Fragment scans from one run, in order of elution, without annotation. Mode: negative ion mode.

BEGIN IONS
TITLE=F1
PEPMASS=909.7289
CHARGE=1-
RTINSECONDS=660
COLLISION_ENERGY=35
398.3058 100
375.2168 87
158.1897 81
251.8107 80
166.8608 69
181.0515 69
122.1364 63
108.9260 55
115.9976 51
112.1424 49
END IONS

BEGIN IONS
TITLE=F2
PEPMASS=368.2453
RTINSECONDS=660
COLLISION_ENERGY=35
324.0919 100
224.0762 62
296.0974 41
334.7111 28
304.0168 27
274.3425 25
263.7119 25
85.0146 24
END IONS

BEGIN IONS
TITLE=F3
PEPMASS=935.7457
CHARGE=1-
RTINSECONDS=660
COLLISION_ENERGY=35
891.6199 100
759.5214 9
630.5040 6
260.8389 5
879.0170 5
391.0510 5
920.7723 5
315.3444 5
187.8957 5
399.9289 4
END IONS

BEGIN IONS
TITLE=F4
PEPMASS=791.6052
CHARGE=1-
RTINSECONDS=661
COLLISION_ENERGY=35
655.5497 100
745.5987 55
627.5197 27
480.3091 9
538.8670 9
659.9337 9
374.2984 9
390.8621 8
249.0050 8
653.2845 8
END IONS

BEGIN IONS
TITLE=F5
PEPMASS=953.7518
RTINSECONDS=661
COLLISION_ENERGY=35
522.3719 100
559.1362 94
376.7290 92
523.1998 87
151.9166 78
158.8001 72
98.0214 53
95.1125 48
END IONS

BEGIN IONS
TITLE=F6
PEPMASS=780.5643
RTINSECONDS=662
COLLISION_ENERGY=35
304.9139 100
243.1426 67
181.8533 59
120.1381 49
89.8905 31
END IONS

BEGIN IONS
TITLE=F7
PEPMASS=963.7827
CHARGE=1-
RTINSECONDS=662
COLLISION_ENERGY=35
796.5622 100
794.5586 82
564.5610 63
287.7518 56
412.2787 52
163.1670 43
100.9630 36
END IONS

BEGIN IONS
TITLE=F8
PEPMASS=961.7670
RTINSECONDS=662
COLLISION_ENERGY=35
866.9855 100
325.1503 84
469.5022 82
327.2693 80
191.1297 79
155.0451 74
END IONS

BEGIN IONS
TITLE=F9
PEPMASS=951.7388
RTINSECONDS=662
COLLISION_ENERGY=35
942.0756 100
509.4451 94
883.4510 91
489.7525 88
460.8612 83
775.2433 77
210.1922 76
193.9411 73
152.1874 67
185.9286 64
END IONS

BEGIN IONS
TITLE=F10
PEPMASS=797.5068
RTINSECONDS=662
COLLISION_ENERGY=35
751.5020 100
619.4044 96
639.6978 18
233.0041 14
387.9903 14
160.8086 11
131.9124 10
121.9701 9
END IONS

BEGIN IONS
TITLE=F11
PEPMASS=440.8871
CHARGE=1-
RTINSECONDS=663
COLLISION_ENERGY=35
174.9552 100
304.9126 79
146.9604 34
292.7763 4
240.2905 4
290.8040 4
342.9261 4
158.0619 4
311.9769 3
161.1041 3
END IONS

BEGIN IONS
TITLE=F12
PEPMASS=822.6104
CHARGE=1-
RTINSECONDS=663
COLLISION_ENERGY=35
777.5346 100
355.6945 15
428.1831 14
764.1464 13
558.8182 12
664.5154 12
287.7896 12
273.8623 12
259.8845 12
519.1306 12
END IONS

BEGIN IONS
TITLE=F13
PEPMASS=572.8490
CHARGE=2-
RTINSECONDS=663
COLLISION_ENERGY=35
173.4061 100
174.9551 39
232.9133 27
164.9265 26
526.3343 18
300.9007 17
368.8890 15
979.5844 10
235.8288 10
916.2283 10
END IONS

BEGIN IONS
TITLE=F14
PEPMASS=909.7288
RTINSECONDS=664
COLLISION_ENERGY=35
777.5422 100
687.3728 68
702.4600 65
403.9465 65
396.6716 61
394.7578 56
267.1504 54
173.8313 49
135.9241 45
102.9402 37
END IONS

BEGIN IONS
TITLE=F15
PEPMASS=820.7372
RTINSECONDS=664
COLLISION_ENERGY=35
253.2161 100
781.8247 69
592.7794 66
308.7794 54
207.8828 49
315.0586 48
221.1320 47
148.0540 41
111.9350 33
END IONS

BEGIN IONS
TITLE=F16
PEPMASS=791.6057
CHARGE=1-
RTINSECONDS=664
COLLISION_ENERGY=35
655.5499 100
745.5994 64
627.5184 30
699.5572 13
729.5679 10
421.9857 9
745.3965 9
404.2698 9
170.1831 7
169.8265 7
END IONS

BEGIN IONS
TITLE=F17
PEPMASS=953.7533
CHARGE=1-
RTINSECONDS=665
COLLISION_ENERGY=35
905.7003 100
275.9326 96
711.5690 94
388.8815 87
702.4503 85
596.8238 85
282.0750 83
657.6097 79
186.9419 79
436.4463 79
END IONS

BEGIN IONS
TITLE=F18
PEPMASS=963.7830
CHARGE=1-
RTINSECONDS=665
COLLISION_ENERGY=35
794.5612 100
670.9996 74
435.1589 73
430.3092 72
630.1573 71
313.7867 57
217.9135 53
107.1423 41
END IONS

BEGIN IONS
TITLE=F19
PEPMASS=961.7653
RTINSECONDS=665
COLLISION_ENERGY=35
933.4989 100
314.1334 95
738.2856 95
284.6919 88
451.1278 78
185.0385 74
184.1163 71
172.7885 71
140.0959 59
114.0298 58
END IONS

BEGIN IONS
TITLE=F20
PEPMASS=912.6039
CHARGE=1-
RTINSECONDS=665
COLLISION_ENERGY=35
866.5974 100
776.5489 36
259.7976 7
849.0439 7
611.7111 7
236.8503 6
222.8691 6
261.9824 6
143.1311 6
193.8773 6
END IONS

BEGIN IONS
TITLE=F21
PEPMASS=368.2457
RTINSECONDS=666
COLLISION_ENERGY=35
224.0759 100
324.0918 90
296.0964 75
199.0445 43
82.0910 33
176.8551 30
320.0725 30
79.1147 29
185.1106 28
327.9345 26
END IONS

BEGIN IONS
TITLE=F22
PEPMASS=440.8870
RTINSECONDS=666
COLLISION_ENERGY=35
174.9552 100
304.9126 84
146.9604 32
300.8078 4
358.6515 4
300.2227 4
274.0185 4
66.0173 4
130.0366 3
193.8689 3
END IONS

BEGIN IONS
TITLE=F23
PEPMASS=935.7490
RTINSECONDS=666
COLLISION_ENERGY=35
843.5726 100
776.0221 66
497.9961 56
457.0437 53
263.9397 52
340.6916 52
448.7046 52
256.3018 52
306.2521 51
281.1767 51
END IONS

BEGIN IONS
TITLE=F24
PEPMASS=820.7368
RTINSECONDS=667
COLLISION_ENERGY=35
253.2151 100
612.4402 75
216.2763 68
322.0020 65
180.0019 51
132.0020 45
108.9777 44
END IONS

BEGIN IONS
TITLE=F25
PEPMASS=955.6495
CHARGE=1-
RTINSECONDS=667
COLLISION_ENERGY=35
909.6465 100
777.5424 31
819.5806 25
687.4843 6
428.6985 5
891.6292 5
583.3467 5
408.3834 5
675.2311 5
441.9473 4
END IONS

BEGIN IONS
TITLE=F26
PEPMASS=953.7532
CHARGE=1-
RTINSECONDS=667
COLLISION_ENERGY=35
454.9247 100
688.9321 90
845.3524 82
208.7735 76
334.0703 72
655.8913 71
121.0537 55
159.8735 52
105.0745 49
115.9601 44
END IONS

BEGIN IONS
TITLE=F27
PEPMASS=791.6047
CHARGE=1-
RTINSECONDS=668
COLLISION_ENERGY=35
655.5497 100
745.5998 63
627.5194 36
745.3960 9
549.3211 6
199.1633 6
222.9367 5
286.3553 5
190.2031 5
224.1984 5
END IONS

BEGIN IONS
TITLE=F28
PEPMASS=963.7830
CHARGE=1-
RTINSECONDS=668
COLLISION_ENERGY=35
790.1062 100
269.2587 81
96.0072 47
103.9264 43
END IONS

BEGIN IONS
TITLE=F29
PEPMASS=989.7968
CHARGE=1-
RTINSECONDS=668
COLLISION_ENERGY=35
944.7859 100
558.1353 24
315.0408 24
317.8765 24
664.2958 23
341.3636 23
192.0246 22
140.1357 21
101.9326 15
END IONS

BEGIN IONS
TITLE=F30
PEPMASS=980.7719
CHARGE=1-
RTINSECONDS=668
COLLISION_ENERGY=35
934.6679 100
802.5737 25
642.4633 16
295.2517 15
895.5311 15
387.0930 15
363.0491 14
671.4034 14
211.9218 14
274.7099 13
END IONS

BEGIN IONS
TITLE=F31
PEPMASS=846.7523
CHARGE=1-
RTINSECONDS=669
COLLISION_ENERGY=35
279.2314 100
547.7819 45
281.2471 44
391.0791 38
495.8921 34
408.0777 33
124.0407 22
93.0993 21
END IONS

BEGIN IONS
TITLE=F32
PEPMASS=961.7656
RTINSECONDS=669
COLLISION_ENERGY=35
399.9712 100
612.6546 91
167.1837 76
127.8812 60
151.9054 57
END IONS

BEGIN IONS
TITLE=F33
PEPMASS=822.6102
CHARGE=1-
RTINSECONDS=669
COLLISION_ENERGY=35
211.9978 100
283.0800 94
231.2663 87
185.7869 85
163.8863 71
144.1217 71
141.0946 61
END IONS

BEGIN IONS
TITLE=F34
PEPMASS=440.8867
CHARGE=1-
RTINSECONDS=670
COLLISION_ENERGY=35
174.9551 100
304.9124 87
146.9603 26
420.1532 4
407.0677 4
200.7858 4
155.8978 4
357.1877 3
342.0870 3
347.7511 3
END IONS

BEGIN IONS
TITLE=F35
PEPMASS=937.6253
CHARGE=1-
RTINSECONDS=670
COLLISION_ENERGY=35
892.6223 100
760.5205 12
465.8155 11
608.6667 11
150.9837 10
265.9771 10
366.8023 10
427.1082 10
305.3159 9
310.0802 9
END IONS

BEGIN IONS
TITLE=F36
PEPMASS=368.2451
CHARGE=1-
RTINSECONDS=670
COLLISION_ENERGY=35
324.0919 100
224.0759 60
199.0441 32
71.0682 28
86.8913 27
74.9449 25
244.1185 24
END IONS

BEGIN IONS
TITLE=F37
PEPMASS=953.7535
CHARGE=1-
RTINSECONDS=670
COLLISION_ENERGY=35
596.5647 100
406.7006 82
154.1897 76
188.9538 76
190.9461 75
147.9978 66
136.8424 59
104.1218 50
END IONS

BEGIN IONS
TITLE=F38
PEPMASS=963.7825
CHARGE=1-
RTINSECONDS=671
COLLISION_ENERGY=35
794.5515 100
607.0670 71
192.0970 63
132.0765 57
145.8193 51
136.8656 47
END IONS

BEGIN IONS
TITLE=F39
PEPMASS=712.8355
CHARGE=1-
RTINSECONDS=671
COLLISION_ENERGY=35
304.9146 100
174.9563 82
152.8744 18
124.0708 18
155.8579 18
430.1372 17
224.0777 17
169.0648 17
139.0802 15
END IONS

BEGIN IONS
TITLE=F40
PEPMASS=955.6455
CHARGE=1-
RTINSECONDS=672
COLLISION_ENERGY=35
909.6456 100
777.5427 39
819.5822 24
761.5065 6
842.8380 5
229.9043 4
647.4853 4
413.2505 4
301.0229 4
314.8720 4
END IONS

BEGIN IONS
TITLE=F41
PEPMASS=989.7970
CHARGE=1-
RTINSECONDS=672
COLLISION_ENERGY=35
944.7826 100
219.8736 24
932.2649 24
468.7651 23
135.8591 19
184.1984 19
256.8358 18
222.8167 18
165.9672 17
135.8265 15
END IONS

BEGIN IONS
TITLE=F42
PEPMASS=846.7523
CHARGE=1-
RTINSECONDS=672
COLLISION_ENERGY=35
279.2309 100
457.8193 63
312.9467 59
647.8660 56
174.9549 53
239.1743 52
210.2243 49
177.9690 45
101.0395 28
94.8899 25
END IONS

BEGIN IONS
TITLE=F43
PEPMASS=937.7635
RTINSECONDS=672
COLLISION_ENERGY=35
891.6205 100
759.5211 12
875.5916 7
209.0708 6
438.0762 6
544.7906 6
409.9118 6
254.9775 5
182.9059 4
225.9204 4
END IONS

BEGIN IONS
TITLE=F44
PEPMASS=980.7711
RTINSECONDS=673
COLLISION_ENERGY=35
934.6705 100
892.1696 9
908.0762 9
724.5063 8
214.0218 8
273.1721 8
802.5685 7
894.3688 7
300.7231 7
367.8198 6
END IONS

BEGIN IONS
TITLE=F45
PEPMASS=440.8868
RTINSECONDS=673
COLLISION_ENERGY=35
174.9552 100
304.9128 82
146.9604 31
424.8505 4
70.9788 4
220.1783 4
273.8594 4
172.0995 4
END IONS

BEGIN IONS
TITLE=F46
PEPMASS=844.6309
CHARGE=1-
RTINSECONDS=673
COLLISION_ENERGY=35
759.6098 100
249.2068 71
119.0379 50
97.0865 38
101.0858 36
END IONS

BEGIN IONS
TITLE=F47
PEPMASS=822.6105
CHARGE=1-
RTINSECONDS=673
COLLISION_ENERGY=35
173.4028 100
173.4125 36
191.5195 10
177.7654 8
105.2933 7
116.7500 6
101.3512 6
104.3607 6
93.4815 5
90.4109 5
END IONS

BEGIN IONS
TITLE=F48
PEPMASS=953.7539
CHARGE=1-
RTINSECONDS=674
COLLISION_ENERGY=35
693.4976 100
647.8403 99
321.1174 89
432.2899 87
360.8611 86
442.8220 78
248.8416 77
192.9938 76
315.2180 76
153.1924 61
END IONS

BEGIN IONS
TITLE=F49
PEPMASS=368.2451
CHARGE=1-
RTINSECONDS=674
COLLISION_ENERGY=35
324.0920 100
296.0966 79
224.0762 57
331.9114 41
183.0497 32
263.7401 31
END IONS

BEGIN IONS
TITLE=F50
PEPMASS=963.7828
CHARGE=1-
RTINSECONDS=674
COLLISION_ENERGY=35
630.4564 100
465.7163 100
289.7144 95
290.1548 95
878.1072 93
266.0264 88
350.0139 88
291.9897 86
352.2443 84
198.7747 82
END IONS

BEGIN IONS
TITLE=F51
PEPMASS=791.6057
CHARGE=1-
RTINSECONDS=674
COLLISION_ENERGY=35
655.5497 100
745.5995 72
627.5186 35
328.9861 9
701.5400 8
478.0493 8
345.0266 8
402.0922 8
780.4137 8
366.1812 7
END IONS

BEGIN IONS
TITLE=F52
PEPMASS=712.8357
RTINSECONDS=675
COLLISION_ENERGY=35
304.9146 100
174.9561 79
440.8890 41
372.9010 40
391.2196 20
174.9318 20
275.0217 19
90.9627 19
317.9644 18
END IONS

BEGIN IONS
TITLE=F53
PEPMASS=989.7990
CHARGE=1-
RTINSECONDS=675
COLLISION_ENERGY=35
944.7808 100
472.2703 27
779.3960 27
648.0068 25
107.1145 15
105.9263 13
END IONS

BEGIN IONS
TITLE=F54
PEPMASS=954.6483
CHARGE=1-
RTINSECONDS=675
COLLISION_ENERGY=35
910.6461 100
778.5429 32
820.5828 24
777.5407 10
629.6738 8
584.9229 8
892.6205 7
201.8708 7
720.8693 7
845.2739 7
END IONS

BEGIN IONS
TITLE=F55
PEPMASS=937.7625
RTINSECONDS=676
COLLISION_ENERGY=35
891.6203 100
759.5253 8
261.0868 4
308.1602 4
188.8408 4
314.1153 4
141.9969 3
END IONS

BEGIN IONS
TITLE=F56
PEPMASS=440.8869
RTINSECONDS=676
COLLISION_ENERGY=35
174.9552 100
304.9126 91
146.9603 28
352.3070 4
165.9116 4
266.7260 4
245.1332 4
100.8980 3
268.9930 3
256.7154 3
END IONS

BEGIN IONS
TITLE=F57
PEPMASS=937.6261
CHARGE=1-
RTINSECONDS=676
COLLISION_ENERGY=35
893.6212 100
311.3076 15
547.0599 14
280.7643 13
402.8964 13
272.2435 12
285.0278 12
164.9297 10
115.1081 8
98.9869 7
END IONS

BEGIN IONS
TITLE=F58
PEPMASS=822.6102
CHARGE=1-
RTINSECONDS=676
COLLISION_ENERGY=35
777.5349 100
473.7903 19
759.5229 19
604.7501 19
726.8799 18
138.1195 17
458.9606 17
189.2436 16
229.2398 16
342.2189 16
END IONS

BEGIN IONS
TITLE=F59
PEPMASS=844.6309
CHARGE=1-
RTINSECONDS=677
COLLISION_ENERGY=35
627.5176 100
660.5931 44
221.9008 40
801.4680 38
673.1543 37
295.9102 36
295.6945 35
180.7998 35
412.1941 35
154.0089 31
END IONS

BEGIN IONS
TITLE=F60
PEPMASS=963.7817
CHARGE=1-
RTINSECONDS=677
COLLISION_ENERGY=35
619.3300 100
294.9034 86
242.9813 77
109.1256 49
END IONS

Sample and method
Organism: Homo sapiens
Acquired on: Obitrap ID-X Tribrid
Study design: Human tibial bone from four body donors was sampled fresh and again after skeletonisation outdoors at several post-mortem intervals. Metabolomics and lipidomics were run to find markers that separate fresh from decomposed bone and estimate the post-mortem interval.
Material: tibial bone
Time: 2-10 days (fresh, pre-placement)
Clinical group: deceased body donor
Method: HILIC, negative ESI, metabolomics
Decomposition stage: Fresh
Data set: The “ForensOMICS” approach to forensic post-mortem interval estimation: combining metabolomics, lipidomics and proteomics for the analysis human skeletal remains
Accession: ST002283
